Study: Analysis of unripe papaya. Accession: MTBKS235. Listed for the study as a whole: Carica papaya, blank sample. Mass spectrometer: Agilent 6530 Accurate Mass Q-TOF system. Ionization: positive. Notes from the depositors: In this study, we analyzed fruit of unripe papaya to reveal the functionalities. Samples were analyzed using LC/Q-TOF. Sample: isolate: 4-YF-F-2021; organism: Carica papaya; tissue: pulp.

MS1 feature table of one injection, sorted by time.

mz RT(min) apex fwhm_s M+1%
302.186 17.82 2.2e3 5 -
223.988 17.82 1.8e3 21 -
311.192 17.84 2.0e3 3 -
238.181 17.85 3.6e3 8 -
158.002 17.88 1.6e3 12 -
232.118 17.88 1.6e3 2 -
158.962 17.88 2.4e3 1 -
163.133 17.88 1.3e3 11 -
325.224 17.91 2.4e3 2 -
112.007 17.97 2.0e3 91 -
212.163 18.01 1.5e3 3 -
238.178 18.02 1.4e3 1 -
376.151 18.05 1.6e3 4 -
395.071 18.05 2.3e3 4 21
231.050 18.05 1.3e3 5 -
379.094 18.06 2.9e3 4 30
172.131 18.08 1.6e3 11 -
158.965 18.09 2.6e3 31 -
97.968 18.10 1.4e3 6 -
143.000 18.12 2.0e3 3 -
182.968 18.12 1.5e3 5 -
248.193 18.15 1.5e3 6 -
168.050 18.16 2.7e3 22 -
143.003 18.17 1.8e3 3 -
223.989 18.18 1.5e3 7 -
143.000 18.19 1.8e3 5 -
245.170 18.21 1.7e3 5 41
158.002 18.22 1.6e3 32 -
163.132 18.25 1.5e3 9 -
149.953 18.27 2.0e3 21 -
111.010 18.28 1.9e3 73 -
223.988 18.29 2.0e3 10 -
128.025 18.31 1.3e3 24 -
184.188 18.32 2.9e3 4 -
122.964 18.32 2.0e3 81 -
379.249 18.32 1.3e3 3 -
151.951 18.33 1.3e3 2 -
168.052 18.33 2.4e3 3 -
223.991 18.34 1.5e3 4 -
168.050 18.35 2.6e3 23 -
151.094 18.40 1.3e3 2 -
143.001 18.42 2.3e3 31 -
396.185 18.44 3.8e3 4 -
163.133 18.44 1.3e3 3 -
223.988 18.45 1.8e3 2 -
103.956 18.45 1.3e3 16 -
142.998 18.46 1.5e3 1 -
182.972 18.48 1.4e3 11 -
149.954 18.49 1.6e3 3 -
158.002 18.49 1.4e3 11 -
149.951 18.52 1.4e3 1 -
152.040 18.54 1.5e3 3 -
252.190 18.55 2.3e3 6 -
355.181 18.55 1.3e3 4 -
182.973 18.56 1.3e3 3 -
163.134 18.57 1.4e3 2 -
223.987 18.57 1.8e3 6 -
163.131 18.57 1.5e3 6 -
59.051 18.60 1.4e3 8 -
223.989 18.66 2.0e3 12 27
400.140 18.66 1.9e3 4 -
369.275 18.67 1.6e3 3 -
182.971 18.70 1.3e3 3 -
109.101 18.71 1.3e3 5 -
168.052 18.76 2.1e3 1 -
311.192 18.76 1.4e3 4 40
163.133 18.78 1.7e3 10 -
345.130 18.78 1.3e3 5 -
329.158 18.78 2.8e3 4 20
145.122 18.78 1.9e3 5 -
158.003 18.78 1.4e3 12 -
140.954 18.81 1.3e3 4 -
97.969 18.81 1.6e3 83 -
158.966 18.85 2.5e3 44 -
183.192 18.86 2.0e3 3 -
97.971 18.86 1.5e3 2 -
163.134 18.88 1.9e3 4 -
183.194 18.89 2.1e3 7 -
223.989 18.92 1.7e3 29 -
163.130 18.93 2.0e3 2 19
128.027 18.98 1.4e3 3 -
152.038 18.98 1.4e3 12 -
149.953 19.00 1.9e3 47 -
207.158 19.02 1.5e3 4 -
182.970 19.02 1.3e3 5 -
158.003 19.03 1.3e3 12 -
404.262 19.05 1.8e3 4 -
111.010 19.06 1.7e3 9 -
112.005 19.07 1.7e3 3 -
149.951 19.07 1.3e3 2 -
212.165 19.12 1.5e3 4 -
223.987 19.13 1.7e3 3 -
168.050 19.14 3.3e3 42 -
158.001 19.15 1.4e3 10 -
383.263 19.16 1.6e3 12 -
388.159 19.16 1.3e3 3 -
111.010 19.20 1.7e3 8 -
182.972 19.21 1.3e3 5 -
112.007 19.25 2.0e3 82 -
111.010 19.27 1.6e3 2 -
158.963 19.30 2.6e3 3 -
383.261 19.30 1.6e3 1 -
383.265 19.33 1.4e3 3 -
149.954 19.35 1.3e3 3 -
223.988 19.36 1.7e3 13 -
149.952 19.37 1.5e3 7 -
182.970 19.38 1.3e3 5 -
158.966 19.40 2.2e3 10 -
149.954 19.47 1.5e3 5 -
158.968 19.47 1.9e3 3 -
168.050 19.51 2.7e3 20 -
143.001 19.51 2.3e3 46 -
223.987 19.51 1.6e3 4 -
158.966 19.56 2.3e3 18 -
185.117 19.56 2.3e3 3 -
185.114 19.57 2.7e3 7 -
149.955 19.61 1.3e3 4 -
128.025 19.62 1.3e3 8 -
198.940 19.62 1.3e3 5 -
108.074 19.62 1.3e3 11 -
182.968 19.64 1.3e3 4 -
185.115 19.65 2.7e3 5 -
128.024 19.66 1.5e3 8 -
197.117 19.69 2.4e3 5 -
149.952 19.69 1.6e3 20 -
185.114 19.70 3.1e3 5 -
108.074 19.70 1.7e3 6 -
165.136 19.71 1.6e3 2 -
143.001 19.71 2.3e3 37 -
223.989 19.75 2.2e3 27 -
163.235 19.76 2.8e3 4 -
149.953 19.77 1.6e3 22 -
158.003 19.77 1.3e3 17 -
355.099 19.79 1.7e3 2 -
223.991 19.79 1.6e3 3 -
122.964 19.80 1.7e3 64 -
168.051 19.87 2.7e3 27 -
182.969 19.90 1.3e3 2 -
158.966 19.91 2.1e3 23 -
182.974 19.93 1.4e3 5 -
164.135 19.99 1.8e3 7 -
223.991 20.01 1.7e3 2 -
129.053 20.04 1.7e3 9 -
182.971 20.07 1.3e3 4 -
198.937 20.08 1.3e3 3 -
309.225 20.08 2.4e3 4 -
198.940 20.09 1.5e3 19 -
309.227 20.12 3.0e3 7 -
164.136 20.12 1.9e3 7 -
255.940 20.16 1.3e3 6 -
129.055 20.16 1.5e3 1 -
224.185 20.17 2.4e3 9 -
158.002 20.17 1.3e3 19 -
309.227 20.17 2.9e3 8 -
361.044 20.23 1.3e3 6 -
158.966 20.25 2.1e3 23 -
149.953 20.26 1.5e3 11 -
223.989 20.32 1.9e3 37 -
129.053 20.33 2.3e3 16 -
182.969 20.34 1.6e3 3 -
149.952 20.37 1.7e3 20 -
198.940 20.37 1.3e3 11 -
143.001 20.40 2.2e3 30 -
168.050 20.45 2.7e3 37 -
182.968 20.48 1.4e3 2 -
183.078 20.51 2.6e3 7 -
125.986 20.58 3.7e3 43 -
223.986 20.62 1.8e3 2 -
122.962 20.63 1.3e3 2 -
168.050 20.65 2.4e3 5 -
223.990 20.66 2.0e3 3 -
122.960 20.67 1.4e3 2 -
107.064 20.69 2.3e3 2 -
142.996 20.69 2.2e3 2 -
111.004 20.69 1.5e3 2 -
84.954 20.70 2.6e3 2 -
184.108 20.73 1.4e3 4 -
122.961 20.73 1.3e3 1 -
107.065 20.75 1.6e3 2 -
142.996 20.77 1.8e3 3 -
171.145 20.79 1.4e3 4 -
223.984 20.79 1.6e3 4 -
158.966 20.80 1.8e3 3 -
211.167 20.80 1.3e3 5 -
149.948 20.81 1.4e3 5 -
112.007 20.82 1.6e3 4 -
171.147 20.86 1.6e3 4 -
152.035 20.86 1.3e3 5 -
223.989 20.88 2.4e3 18 -
143.001 20.90 2.4e3 20 -
149.952 20.91 1.4e3 10 -
182.970 20.92 1.4e3 3 -
158.965 20.93 1.8e3 5 -
342.263 20.94 3.3e3 4 27
603.364 20.96 3.0e3 4 34
107.070 20.97 1.7e3 32 -
182.969 20.97 1.3e3 8 -
302.187 20.98 2.7e3 5 -
161.096 20.98 2.3e3 5 -
158.964 20.99 1.6e3 2 -
158.968 21.03 1.8e3 6 -
158.965 21.05 1.4e3 2 -
182.968 21.12 1.6e3 1 -
223.985 21.12 1.9e3 2 -
187.225 21.13 2.1e3 7 -
112.007 21.13 1.9e3 21 -
415.043 21.18 3.1e3 1 -
223.989 21.18 2.3e3 6 -
158.969 21.19 1.6e3 4 -
171.147 21.22 2.5e3 3 -
223.987 21.23 2.0e3 4 -
112.006 21.27 1.7e3 6 -
186.222 21.29 2.0e3 5 -
182.971 21.29 1.4e3 11 -
198.939 21.30 1.4e3 26 -
223.991 21.31 1.9e3 3 -
103.956 21.35 1.3e3 4 -
186.218 21.37 1.3e3 5 -
223.988 21.41 2.2e3 9 -
182.972 21.42 1.3e3 5 -
171.148 21.44 1.9e3 9 -
143.001 21.45 2.2e3 17 -
128.024 21.46 1.3e3 19 -
158.967 21.47 1.8e3 27 -
223.989 21.48 1.7e3 3 -
171.148 21.49 1.7e3 7 -
59.050 21.51 1.3e3 2 -
111.010 21.52 2.1e3 116 -
143.000 21.53 2.2e3 25 -
149.952 21.54 1.5e3 52 -
373.059 21.56 1.8e3 5 -
171.149 21.59 1.3e3 1 -
107.070 21.60 1.7e3 19 -
112.006 21.61 1.9e3 28 -
171.147 21.62 1.6e3 19 -
163.074 21.65 1.9e3 8 -
122.963 21.66 1.7e3 9 -
97.968 21.74 1.6e3 92 -
230.174 21.74 1.3e3 5 -
128.024 21.76 1.3e3 15 -
84.960 21.78 3.5e3 330 -
200.163 21.82 1.3e3 12 -
158.966 21.83 1.7e3 29 -
182.969 21.83 1.3e3 3 -
112.006 21.85 1.8e3 15 -
198.939 21.89 1.3e3 6 -
182.970 21.92 1.7e3 8 -
239.127 21.95 1.4e3 2 -
163.074 21.98 1.6e3 3 -
149.951 21.98 1.4e3 16 -
112.009 21.98 1.3e3 1 -
216.194 21.99 2.6e3 5 20
143.000 22.01 2.0e3 14 -
198.938 22.03 1.6e3 11 -
182.973 22.06 1.3e3 2 -
239.129 22.08 1.4e3 6 -
111.043 22.09 2.5e3 12 -
171.147 22.13 1.7e3 5 -
152.036 22.13 1.3e3 15 -
115.075 22.16 1.6e3 10 -
125.986 22.16 3.8e3 327 -
182.970 22.19 1.5e3 5 -
122.963 22.28 1.6e3 39 -
239.129 22.28 1.4e3 9 -
168.049 22.30 2.8e3 124 -
233.172 22.32 2.0e3 3 -
143.000 22.35 2.4e3 41 -
233.173 22.35 2.0e3 5 -
182.967 22.37 1.3e3 3 -
158.966 22.42 1.9e3 27 -
182.970 22.44 1.4e3 8 -
198.939 22.46 1.4e3 15 -
112.006 22.47 2.3e3 111 -
246.239 22.51 1.5e3 4 -
223.987 22.57 2.2e3 93 -
182.970 22.58 1.3e3 3 -
198.938 22.61 1.4e3 6 -
239.127 22.62 1.7e3 4 -
128.023 22.66 1.3e3 19 -
158.969 22.67 1.3e3 2 -
163.074 22.72 1.9e3 32 -
158.965 22.72 1.4e3 4 -
239.129 22.76 1.5e3 6 -
153.032 22.77 1.3e3 13 -
158.967 22.77 1.6e3 5 -
142.999 22.79 1.9e3 4 -
239.129 22.86 1.7e3 3 -
158.966 22.86 1.6e3 2 -
107.070 22.89 1.3e3 38 -
158.968 22.90 1.7e3 6 -
255.938 22.91 1.3e3 8 -
239.129 22.93 1.8e3 5 -
158.967 23.01 1.5e3 4 -
348.271 23.11 1.4e3 6 -
219.172 23.13 2.3e3 5 -
198.941 23.13 1.3e3 5 -
198.938 23.15 1.5e3 30 -
158.966 23.16 1.5e3 16 -
239.127 23.19 2.3e3 13 -
191.162 23.21 1.5e3 6 -
239.129 23.21 1.8e3 1 -
198.938 23.24 1.3e3 3 -
171.147 23.25 1.3e3 53 -
198.937 23.28 1.6e3 2 -
158.966 23.35 1.5e3 4 -
128.023 23.35 1.5e3 36 -
214.178 23.38 2.7e3 13 -
115.075 23.40 1.6e3 7 -
158.967 23.50 1.4e3 5 -
173.153 23.54 1.4e3 6 -
182.970 23.55 1.3e3 2 -
128.023 23.55 1.3e3 7 -
192.166 23.56 1.8e3 7 -
164.078 23.59 1.6e3 6 -
143.000 23.60 2.4e3 65 -
240.129 23.62 1.3e3 6 -
111.010 23.67 2.0e3 37 -
158.968 23.67 1.4e3 21 -
223.987 23.69 2.3e3 66 -
221.073 23.72 2.8e3 6 22
239.965 23.72 1.3e3 3 -
299.182 23.75 2.1e3 5 -
491.343 23.76 1.3e3 3 -
163.038 23.77 3.1e3 7 -
182.969 23.81 1.3e3 8 -
158.969 23.87 1.4e3 2 -
255.938 23.90 1.4e3 10 -
128.024 23.94 1.3e3 22 -
182.967 23.95 1.4e3 3 -
152.036 23.95 1.3e3 3 -
291.179 23.97 3.0e3 5 -
158.968 23.97 1.5e3 11 -
256.154 23.98 2.0e3 7 -
191.162 24.01 1.8e3 5 -
107.070 24.02 1.5e3 30 -
256.151 24.06 1.5e3 3 -
239.250 24.08 2.4e3 12 -
182.972 24.18 1.3e3 3 -
182.967 24.18 1.5e3 3 -
223.988 24.23 2.1e3 21 -
198.939 24.23 1.4e3 31 -
343.294 24.24 2.1e3 4 -
182.967 24.28 1.4e3 4 -
279.083 24.28 1.3e3 9 -
118.093 24.30 2.2e3 8 -
105.033 24.30 1.3e3 9 -
271.172 24.31 1.6e3 6 -
307.102 24.31 3.7e3 6 -
256.154 24.32 3.9e3 5 19
323.079 24.33 1.4e3 7 -
57.034 24.34 1.5e3 6 -
271.174 24.35 1.7e3 5 -
199.179 24.50 2.0e3 6 -
223.987 24.52 1.9e3 6 -
222.168 24.60 1.3e3 6 -
198.939 24.62 1.3e3 11 -
286.272 24.71 1.8e3 6 26
225.194 24.72 1.9e3 6 -
223.988 24.75 1.9e3 34 -
158.969 24.75 1.4e3 38 -
198.939 24.76 1.4e3 13 -
193.157 24.79 1.5e3 7 -
211.169 24.81 1.3e3 5 -
250.177 24.81 3.6e3 15 -
301.284 24.82 3.1e3 5 -
266.151 24.82 2.2e3 13 -
240.130 24.89 2.1e3 2 -
164.078 24.94 1.6e3 8 -
277.081 24.97 1.4e3 2 -
270.169 25.00 1.7e3 14 -
254.138 25.01 1.9e3 5 -
182.968 25.02 1.3e3 8 -
59.049 25.03 1.9e3 2 -
164.078 25.04 2.1e3 14 -
240.131 25.06 1.9e3 33 -
158.967 25.08 1.3e3 22 -
128.023 25.08 1.3e3 27 -
97.969 25.13 1.3e3 14 -
277.083 25.13 1.4e3 7 -
181.121 25.16 1.3e3 5 -
59.051 25.18 1.7e3 38 -
111.010 25.22 2.2e3 132 -
158.971 25.27 1.3e3 4 -
270.169 25.27 1.4e3 22 -
112.006 25.29 2.0e3 32 -
223.988 25.31 2.4e3 47 -
387.178 25.32 3.5e3 4 26
159.156 25.35 2.2e3 6 -
268.153 25.38 1.4e3 6 -
164.078 25.39 1.5e3 24 -
259.093 25.40 1.4e3 5 -
198.939 25.42 1.4e3 10 -
182.968 25.45 1.5e3 7 -
205.142 25.47 1.3e3 6 -
112.007 25.50 1.7e3 51 -
184.133 25.52 2.0e3 5 -
184.131 25.54 1.5e3 3 -
205.143 25.56 1.3e3 4 -
128.023 25.58 1.4e3 29 -
168.049 25.64 3.0e3 177 -
